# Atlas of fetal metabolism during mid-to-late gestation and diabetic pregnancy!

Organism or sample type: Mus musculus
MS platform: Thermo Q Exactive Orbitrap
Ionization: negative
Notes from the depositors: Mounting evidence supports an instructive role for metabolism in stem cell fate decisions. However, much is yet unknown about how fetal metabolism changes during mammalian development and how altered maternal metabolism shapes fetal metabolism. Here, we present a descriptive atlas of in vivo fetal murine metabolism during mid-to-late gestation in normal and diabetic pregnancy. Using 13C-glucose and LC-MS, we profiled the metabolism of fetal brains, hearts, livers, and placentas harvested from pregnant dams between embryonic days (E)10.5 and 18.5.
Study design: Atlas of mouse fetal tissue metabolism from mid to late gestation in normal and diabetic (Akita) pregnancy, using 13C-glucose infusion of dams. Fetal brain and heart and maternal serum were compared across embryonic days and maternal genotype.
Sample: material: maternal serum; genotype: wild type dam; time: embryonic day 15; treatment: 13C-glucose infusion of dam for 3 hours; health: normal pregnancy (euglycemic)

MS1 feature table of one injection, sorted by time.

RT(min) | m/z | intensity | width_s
3.48 | 221.0044 | 2.5e4 | 41
3.48 | 256.0925 | 2.2e4 | 25
3.48 | 275.9339 | 2.1e4 | 69
3.48 | 87.0161 | 1.7e4 | 28
3.48 | 166.0598 | 1.7e4 | 32
3.48 | 259.9195 | 1.6e4 | 44
3.48 | 134.9714 | 1.6e4 | 28
3.48 | 280.9016 | 1.6e4 | 22
3.48 | 174.9531 | 1.5e4 | 19
3.54 | 198.9527 | 1.0e5 | 123
3.54 | 122.0230 | 4.5e4 | 48
3.54 | 197.9564 | 3.0e4 | 88
3.54 | 182.9759 | 2.5e4 | 44
3.54 | 153.0176 | 2.5e4 | 26
3.54 | 320.8940 | 1.9e4 | 54
3.59 | 402.0116 | 9.6e4 | 16
3.59 | 315.0014 | 8.6e4 | 19
3.59 | 184.9672 | 5.4e4 | 29
3.59 | 135.9434 | 2.9e4 | 117
3.59 | 324.0017 | 2.7e4 | 13
3.59 | 86.9857 | 1.3e4 | 25
3.64 | 164.0007 | 1.1e5 | 41
3.64 | 103.0493 | 9.6e4 | 13
3.64 | 210.9845 | 9.3e4 | 29
3.64 | 309.0060 | 4.8e4 | 29
3.64 | 300.9857 | 3.3e4 | 16
3.64 | 561.0430 | 2.7e4 | 32
3.64 | 382.0234 | 2.0e4 | 19
3.64 | 369.9569 | 1.8e4 | 13
3.64 | 144.0284 | 1.6e4 | 19
3.69 | 185.0119 | 2.8e5 | 57
3.69 | 182.8962 | 1.3e5 | 38
3.69 | 110.9740 | 1.1e5 | 29
3.69 | 370.9533 | 6.3e4 | 32
3.69 | 400.0898 | 5.9e4 | 51
3.69 | 385.1269 | 4.4e4 | 35
3.69 | 190.0164 | 4.2e4 | 60
3.69 | 394.0905 | 3.1e4 | 26
3.69 | 181.0252 | 2.8e4 | 22
3.69 | 263.1123 | 2.5e4 | 66
3.69 | 411.0397 | 2.4e4 | 22
3.69 | 256.1542 | 2.2e4 | 22
3.69 | 138.9994 | 2.1e4 | 22
3.69 | 250.9772 | 2.0e4 | 29
3.69 | 192.0127 | 1.9e4 | 19
3.74 | 161.0075 | 2.7e5 | 41
3.74 | 103.0105 | 2.2e5 | 19
3.74 | 174.0544 | 1.5e5 | 35
3.74 | 103.0653 | 1.5e5 | 16
3.74 | 182.9370 | 1.4e5 | 98
3.74 | 187.9982 | 9.1e4 | 44
3.74 | 326.1229 | 8.7e4 | 63
3.74 | 298.1046 | 6.9e4 | 70
3.74 | 165.9599 | 6.2e4 | 25
3.74 | 377.1040 | 5.5e4 | 38
3.74 | 166.0234 | 4.4e4 | 26
3.74 | 167.0157 | 3.9e4 | 35
3.74 | 224.0815 | 3.1e4 | 107
3.74 | 239.0910 | 3.1e4 | 89
3.74 | 94.9544 | 2.6e4 | 44
3.74 | 112.0387 | 2.4e4 | 79
3.74 | 422.0720 | 2.2e4 | 22
3.74 | 328.1056 | 2.0e4 | 32
3.74 | 461.9654 | 1.8e4 | 13
3.74 | 289.1393 | 1.7e4 | 19
3.74 | 340.9817 | 1.6e4 | 32
3.74 | 178.9923 | 1.6e4 | 16
3.74 | 277.9300 | 1.5e4 | 32
3.74 | 72.9681 | 1.5e4 | 35
3.74 | 131.0243 | 1.4e4 | 16
3.80 | 100.0024 | 2.0e5 | 32
3.80 | 72.9915 | 1.6e5 | 38
3.80 | 147.0645 | 8.4e4 | 54
3.80 | 202.0707 | 4.7e4 | 35
3.80 | 386.0381 | 2.8e4 | 16
3.80 | 355.2109 | 2.4e4 | 32
3.80 | 130.0210 | 2.0e4 | 38
3.80 | 193.0805 | 1.6e4 | 22
3.80 | 137.0228 | 1.4e4 | 22
3.80 | 155.0003 | 1.3e4 | 22
3.85 | 103.0504 | 2.3e5 | 13
3.85 | 103.0420 | 1.1e5 | 41
3.85 | 182.9704 | 9.3e4 | 138
3.85 | 103.0525 | 6.3e4 | 19
3.85 | 120.0108 | 3.4e4 | 70
3.85 | 130.9295 | 2.5e4 | 70
3.85 | 179.0098 | 2.4e4 | 32
3.85 | 332.1430 | 2.4e4 | 44
3.85 | 215.0716 | 2.1e4 | 19
3.85 | 341.9779 | 1.9e4 | 22
3.85 | 114.9347 | 1.6e4 | 41
3.91 | 103.0111 | 1.7e5 | 26
3.91 | 339.9814 | 1.6e5 | 41
3.91 | 258.9198 | 9.3e4 | 145
3.91 | 166.0391 | 6.5e4 | 48
3.91 | 190.0704 | 6.1e4 | 67
3.91 | 165.9921 | 5.5e4 | 51
3.91 | 235.0711 | 5.1e4 | 35
3.91 | 103.0430 | 5.0e4 | 26
3.91 | 164.0143 | 4.8e4 | 26
3.91 | 164.0563 | 4.7e4 | 45
3.91 | 392.1365 | 3.8e4 | 45
3.91 | 166.0453 | 3.1e4 | 94
3.91 | 417.9586 | 3.0e4 | 29
3.91 | 168.0569 | 1.6e4 | 35
3.96 | 196.0269 | 3.4e5 | 48
3.96 | 147.0434 | 1.1e5 | 35
3.96 | 103.0414 | 8.3e4 | 32
3.96 | 296.0985 | 4.3e4 | 41
3.96 | 248.0534 | 3.4e4 | 51
3.96 | 164.9534 | 2.3e4 | 72
3.96 | 123.9004 | 1.9e4 | 57
3.96 | 137.9388 | 1.7e4 | 44
4.01 | 89.0000 | 2.5e5 | 16
4.01 | 92.0419 | 2.4e5 | 13
4.01 | 92.0560 | 2.1e5 | 10
4.01 | 103.0493 | 2.0e5 | 28
4.01 | 292.1389 | 1.9e5 | 51
4.01 | 371.0324 | 1.9e5 | 63
4.01 | 92.0292 | 1.2e5 | 10
4.01 | 103.0281 | 1.1e5 | 16
4.01 | 410.0853 | 8.8e4 | 31
4.01 | 84.9496 | 7.2e4 | 22
4.01 | 272.9643 | 7.1e4 | 19
4.01 | 164.0923 | 6.6e4 | 31
4.01 | 112.9593 | 6.4e4 | 297
4.01 | 164.1256 | 5.4e4 | 35
4.01 | 351.1308 | 3.9e4 | 22
4.01 | 164.0491 | 3.3e4 | 25
4.01 | 215.1274 | 2.5e4 | 44
4.01 | 250.1436 | 2.4e4 | 82
4.01 | 181.1143 | 2.3e4 | 29
4.01 | 353.1138 | 2.3e4 | 25
4.01 | 225.1118 | 1.9e4 | 54
4.01 | 167.0333 | 1.6e4 | 16
4.06 | 201.0560 | 4.0e5 | 32
4.06 | 82.9525 | 2.0e5 | 32
4.06 | 103.0664 | 1.7e5 | 41
4.06 | 92.0367 | 1.6e5 | 28
4.06 | 163.0384 | 6.8e4 | 35
4.06 | 298.1588 | 6.5e4 | 45
4.06 | 327.0220 | 6.1e4 | 19
4.06 | 355.0141 | 5.9e4 | 41
4.06 | 329.0378 | 5.7e4 | 19
4.06 | 203.0311 | 5.7e4 | 38
4.06 | 164.1266 | 5.0e4 | 32
4.06 | 181.0753 | 2.8e4 | 32
4.06 | 257.9233 | 2.8e4 | 85
4.06 | 215.0457 | 2.6e4 | 16
4.06 | 127.0495 | 2.5e4 | 19
4.06 | 210.0428 | 2.2e4 | 35
4.12 | 92.0564 | 4.2e5 | 16
4.12 | 89.0265 | 3.0e5 | 35
4.12 | 189.0553 | 2.6e5 | 32
4.12 | 193.0607 | 1.5e5 | 32
4.12 | 90.0040 | 1.4e5 | 35
4.12 | 200.0595 | 1.1e5 | 35
4.12 | 412.1011 | 8.4e4 | 29
4.12 | 199.0267 | 7.2e4 | 41
4.12 | 279.0668 | 6.3e4 | 25
4.12 | 243.0608 | 4.9e4 | 41
4.12 | 256.9180 | 4.6e4 | 16
4.12 | 246.0799 | 3.8e4 | 41
4.12 | 362.9678 | 3.2e4 | 38
4.12 | 239.0386 | 3.2e4 | 32
4.12 | 267.0585 | 2.9e4 | 19
4.12 | 240.0976 | 2.7e4 | 22
4.12 | 164.0954 | 2.6e4 | 25
4.12 | 203.0697 | 2.3e4 | 13
4.12 | 272.0174 | 2.3e4 | 91
4.12 | 230.9848 | 1.9e4 | 79
4.17 | 189.0472 | 4.2e5 | 29
4.17 | 135.0645 | 3.1e5 | 38
4.17 | 89.0358 | 1.1e5 | 19
4.17 | 188.0503 | 9.7e4 | 29
4.17 | 115.0189 | 7.3e4 | 35
4.17 | 236.0842 | 6.3e4 | 41
4.17 | 366.9614 | 5.2e4 | 25
4.17 | 238.0911 | 4.9e4 | 35
4.17 | 289.9859 | 4.4e4 | 19
4.17 | 290.9909 | 4.0e4 | 25
4.17 | 133.0297 | 3.8e4 | 38
4.17 | 177.0752 | 3.3e4 | 101
4.17 | 166.0292 | 2.8e4 | 239
4.22 | 206.0451 | 1.4e5 | 213
4.22 | 182.9875 | 1.2e5 | 51
4.22 | 250.0355 | 1.1e5 | 154
4.22 | 115.0019 | 9.1e4 | 35
4.22 | 328.0437 | 6.3e4 | 38
4.22 | 410.1546 | 6.1e4 | 25
4.22 | 93.0336 | 5.8e4 | 19
4.22 | 233.0824 | 4.9e4 | 29
4.22 | 208.0599 | 4.2e4 | 51
4.22 | 377.1403 | 3.9e4 | 129
4.22 | 150.0214 | 3.4e4 | 45
4.22 | 225.0866 | 3.2e4 | 19
4.22 | 164.0336 | 3.0e4 | 44
4.22 | 350.1077 | 2.9e4 | 38
4.22 | 211.0072 | 2.8e4 | 25
4.22 | 260.1279 | 2.5e4 | 54
4.22 | 110.0231 | 2.4e4 | 82
4.27 | 245.0766 | 3.7e5 | 38
4.27 | 89.0106 | 2.9e5 | 25
4.27 | 90.0351 | 2.0e5 | 35
4.27 | 71.0123 | 1.8e5 | 64
4.27 | 338.0353 | 1.7e5 | 41
4.27 | 181.0254 | 1.0e5 | 32
4.27 | 174.0391 | 6.5e4 | 41
4.27 | 359.1230 | 4.6e4 | 51
4.27 | 183.0412 | 3.9e4 | 32
4.27 | 94.0484 | 3.4e4 | 32
4.27 | 191.0623 | 3.2e4 | 22
4.27 | 191.0697 | 3.2e4 | 19
4.27 | 290.9984 | 2.8e4 | 22
4.27 | 117.0347 | 2.8e4 | 16
4.27 | 243.0859 | 2.5e4 | 135
4.27 | 149.0542 | 2.5e4 | 13
4.33 | 89.0170 | 3.2e5 | 25
4.33 | 92.0560 | 3.1e5 | 19
4.33 | 92.0088 | 2.7e5 | 29
4.33 | 92.0427 | 2.5e5 | 23
4.33 | 226.0819 | 2.4e5 | 32
4.33 | 89.0292 | 2.2e5 | 22
4.33 | 270.9743 | 2.1e5 | 32
4.33 | 263.0219 | 2.0e5 | 25
4.33 | 89.0273 | 1.9e5 | 32
4.33 | 199.0365 | 1.5e5 | 51
4.33 | 235.0809 | 1.3e5 | 35
4.33 | 221.0107 | 1.2e5 | 28
4.33 | 92.0452 | 9.4e4 | 29
4.33 | 110.0343 | 7.7e4 | 38
4.33 | 188.0595 | 7.5e4 | 25
4.33 | 294.0979 | 6.5e4 | 16
4.33 | 92.0377 | 5.6e4 | 22
4.33 | 232.9232 | 4.0e4 | 41
4.33 | 353.0320 | 3.8e4 | 51
4.33 | 137.0258 | 3.4e4 | 242
4.33 | 166.9557 | 3.1e4 | 126
4.33 | 319.0257 | 3.0e4 | 26
4.33 | 158.0443 | 2.8e4 | 26
4.33 | 342.0908 | 2.7e4 | 51
4.33 | 134.9714 | 2.1e4 | 44
4.38 | 288.9847 | 4.0e5 | 28
4.38 | 291.0881 | 2.6e5 | 19
4.38 | 358.1491 | 2.3e5 | 23
4.38 | 387.0751 | 1.9e5 | 19
4.38 | 92.0444 | 1.4e5 | 25
4.38 | 130.0801 | 1.1e5 | 19
4.38 | 291.9948 | 9.9e4 | 32
4.38 | 90.0290 | 9.8e4 | 22
4.38 | 287.9884 | 9.8e4 | 32
4.38 | 375.0210 | 9.6e4 | 26
4.38 | 192.0660 | 9.3e4 | 28
4.38 | 130.1059 | 7.2e4 | 16
4.38 | 290.0917 | 6.6e4 | 16
4.38 | 192.9970 | 6.3e4 | 35
4.38 | 190.0594 | 6.2e4 | 16
4.38 | 193.0405 | 5.9e4 | 32
4.38 | 236.0761 | 5.6e4 | 22
4.38 | 390.0850 | 5.4e4 | 16
4.38 | 273.9843 | 5.4e4 | 32
4.38 | 223.0379 | 5.3e4 | 25
4.38 | 269.9779 | 5.0e4 | 32
4.38 | 381.2013 | 4.9e4 | 35
4.38 | 194.0442 | 4.7e4 | 22
4.38 | 220.0809 | 4.4e4 | 29
4.38 | 162.0214 | 4.1e4 | 38
4.38 | 283.1019 | 4.1e4 | 16
4.38 | 173.9559 | 3.9e4 | 35
4.38 | 93.0337 | 3.9e4 | 19
4.38 | 78.9938 | 3.7e4 | 22
4.38 | 375.1277 | 3.7e4 | 13
4.38 | 208.9331 | 3.7e4 | 22
4.38 | 226.1071 | 3.3e4 | 220
4.38 | 260.0581 | 2.8e4 | 41
4.38 | 339.0806 | 2.8e4 | 51
4.38 | 122.0707 | 2.4e4 | 35
4.43 | 324.1648 | 4.1e5 | 22
4.43 | 172.9563 | 3.2e5 | 35
4.43 | 130.1012 | 2.0e5 | 48
4.43 | 207.0759 | 1.5e5 | 22
4.43 | 219.0759 | 1.4e5 | 23
4.43 | 253.0371 | 1.1e5 | 26
4.43 | 181.0160 | 9.8e4 | 19
4.43 | 215.0521 | 9.8e4 | 26
4.43 | 74.0232 | 9.6e4 | 54
4.43 | 229.0470 | 9.5e4 | 19
4.43 | 229.0816 | 8.3e4 | 32
4.43 | 154.9455 | 7.6e4 | 26
4.43 | 192.0319 | 6.8e4 | 29
4.43 | 118.0493 | 6.6e4 | 26
4.43 | 224.0210 | 6.3e4 | 29
4.43 | 243.1224 | 6.3e4 | 32
4.43 | 174.0756 | 6.0e4 | 35
4.43 | 343.0616 | 5.8e4 | 26
4.43 | 142.0856 | 5.8e4 | 35
4.43 | 387.1492 | 5.4e4 | 16
4.43 | 170.0999 | 5.1e4 | 35
4.43 | 386.0789 | 5.0e4 | 16
4.43 | 217.0510 | 5.0e4 | 22
4.43 | 271.0480 | 4.4e4 | 13
4.43 | 235.0381 | 4.3e4 | 19
4.43 | 175.0596 | 4.2e4 | 76
4.43 | 241.1009 | 4.0e4 | 35
4.43 | 187.0233 | 3.9e4 | 32
4.43 | 283.1626 | 3.5e4 | 16
4.43 | 231.0441 | 3.2e4 | 19
4.43 | 145.0125 | 3.0e4 | 44
4.43 | 199.0906 | 2.7e4 | 13
4.43 | 386.1801 | 2.6e4 | 32
4.43 | 244.1177 | 2.3e4 | 16
4.49 | 237.0903 | 2.6e5 | 26
4.49 | 161.0438 | 2.2e5 | 35
4.49 | 130.0455 | 1.9e5 | 35
4.49 | 89.0461 | 1.6e5 | 41
4.49 | 304.0511 | 1.4e5 | 19
4.49 | 130.0805 | 1.4e5 | 35
4.49 | 168.0485 | 1.3e5 | 301
4.49 | 182.8957 | 1.2e5 | 44
4.49 | 230.1132 | 9.7e4 | 38
4.49 | 130.0673 | 9.3e4 | 38
4.49 | 159.0282 | 8.1e4 | 29
4.49 | 184.0599 | 7.8e4 | 148
4.49 | 130.0647 | 5.8e4 | 54
4.49 | 151.0054 | 5.6e4 | 13
4.49 | 363.1758 | 4.6e4 | 22
4.49 | 89.0091 | 4.6e4 | 41
4.49 | 315.0542 | 4.6e4 | 29
4.49 | 166.0601 | 4.4e4 | 26
4.49 | 253.0917 | 4.3e4 | 19
4.49 | 213.1118 | 4.0e4 | 35
4.49 | 297.0441 | 3.8e4 | 35
4.49 | 167.0640 | 3.7e4 | 51
4.49 | 151.0384 | 3.2e4 | 44
4.49 | 169.0160 | 3.1e4 | 16
4.49 | 165.9960 | 3.1e4 | 60
4.49 | 165.0306 | 3.0e4 | 48
4.49 | 214.0686 | 2.8e4 | 29
4.49 | 236.0584 | 2.2e4 | 22
4.54 | 130.0692 | 2.1e5 | 35
4.54 | 217.0814 | 1.7e5 | 38
4.54 | 202.1069 | 1.5e5 | 38
4.54 | 149.0436 | 1.5e5 | 19
4.54 | 130.1032 | 1.4e5 | 50
4.54 | 301.9990 | 1.4e5 | 13
4.54 | 336.0709 | 1.3e5 | 57
4.54 | 158.1169 | 1.2e5 | 35
4.54 | 264.1076 | 1.1e5 | 38
4.54 | 270.1005 | 9.0e4 | 23
4.54 | 322.1128 | 8.5e4 | 13
4.54 | 348.0894 | 6.9e4 | 29
4.54 | 170.0781 | 5.9e4 | 29
4.54 | 219.0882 | 5.5e4 | 32
4.54 | 131.0437 | 5.4e4 | 25
4.54 | 242.1020 | 4.9e4 | 57
4.54 | 226.0738 | 4.3e4 | 16
4.54 | 143.0333 | 3.7e4 | 248
4.54 | 94.9689 | 3.4e4 | 186
4.54 | 254.0609 | 2.7e4 | 13
4.54 | 99.0069 | 2.6e4 | 16
4.54 | 310.1283 | 2.5e4 | 78
4.60 | 160.0962 | 1.3e5 | 35
4.60 | 144.9738 | 7.2e4 | 72
4.60 | 218.0848 | 6.3e4 | 32
4.60 | 200.1025 | 4.8e4 | 31
4.60 | 182.9796 | 3.5e4 | 100
4.60 | 166.1095 | 2.9e4 | 233
4.65 | 308.0721 | 1.5e5 | 22
4.65 | 306.0565 | 1.3e5 | 22
4.65 | 256.0661 | 1.2e5 | 25
4.65 | 220.0915 | 8.1e4 | 32
4.65 | 130.0753 | 7.1e4 | 29
4.65 | 334.0431 | 6.6e4 | 22
4.65 | 181.0352 | 6.4e4 | 31
4.65 | 131.0826 | 6.3e4 | 44
4.65 | 130.0936 | 5.5e4 | 16
4.65 | 182.9460 | 4.0e4 | 54
4.65 | 150.0155 | 3.7e4 | 25
4.65 | 231.0973 | 3.3e4 | 25
4.65 | 166.0300 | 2.9e4 | 22
4.65 | 107.0486 | 2.1e4 | 38
4.65 | 130.9295 | 2.0e4 | 44
4.70 | 101.9791 | 6.2e4 | 16
4.70 | 280.0771 | 5.7e4 | 16
4.70 | 123.9871 | 4.2e4 | 22
4.70 | 339.9255 | 4.2e4 | 22
4.70 | 316.1151 | 4.0e4 | 44
4.70 | 259.0669 | 3.9e4 | 16
4.70 | 293.1089 | 3.7e4 | 16
4.70 | 241.2160 | 2.8e4 | 129
4.70 | 224.0813 | 2.7e4 | 31
4.70 | 265.0929 | 2.5e4 | 22
4.70 | 113.0251 | 2.3e4 | 19
4.70 | 257.9233 | 2.1e4 | 34
4.70 | 164.9535 | 1.9e4 | 122
4.70 | 260.1128 | 1.8e4 | 31
4.75 | 273.0751 | 2.4e5 | 28
4.75 | 300.1187 | 9.4e4 | 25
4.75 | 115.0019 | 8.7e4 | 13
4.75 | 157.0149 | 8.5e4 | 25
